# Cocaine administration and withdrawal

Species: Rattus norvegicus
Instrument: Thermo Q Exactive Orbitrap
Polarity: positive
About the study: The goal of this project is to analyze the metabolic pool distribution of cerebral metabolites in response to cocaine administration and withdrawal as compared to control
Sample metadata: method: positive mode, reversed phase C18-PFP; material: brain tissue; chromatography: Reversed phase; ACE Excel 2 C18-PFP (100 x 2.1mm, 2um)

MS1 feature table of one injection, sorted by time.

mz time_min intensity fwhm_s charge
253.0 6.25 3.1e4 15 -
265.0 6.25 3.0e4 8 -
303.9 6.26 3.9e4 4 -
305.9 6.26 2.8e4 3 -
272.7 6.26 2.8e4 2 -
172.2 6.27 1.1e5 4 -
300.7 6.27 4.3e4 2 -
302.8 6.27 4.1e4 5 -
304.9 6.27 3.0e4 4 -
220.1 6.28 5.0e4 16 -
123.2 6.28 4.7e4 11 -
286.9 6.28 4.5e4 18 -
237.1 6.28 3.7e4 14 -
286.0 6.28 3.3e4 6 -
293.9 6.28 3.3e4 18 -
252.0 6.28 3.2e4 16 -
277.0 6.28 3.1e4 6 -
250.0 6.28 2.9e4 14 -
396.1 6.28 2.9e4 6 -
310.9 6.28 2.9e4 9 -
204.1 6.28 4.5e4 15 -
216.2 6.28 4.1e4 11 -
225.0 6.29 2.9e4 19 -
294.9 6.30 8.1e4 4 -
295.8 6.30 5.6e4 5 -
300.0 6.30 5.5e4 8 -
246.0 6.30 3.6e4 6 -
279.9 6.30 3.5e4 10 -
212.0 6.30 6.1e4 12 -
221.1 6.30 3.4e4 14 -
128.2 6.31 3.2e4 16 -
193.2 6.32 5.6e4 15 -
292.9 6.35 2.8e4 16 -
308.9 6.36 3.8e4 17 -
259.9 6.37 2.9e4 12 -
223.9 6.37 4.6e4 23 -
96.0 6.42 1.2e5 6 -
210.8 6.47 7.8e4 22 -
95.5 6.48 5.9e4 7 -
211.9 6.50 4.0e4 8 -
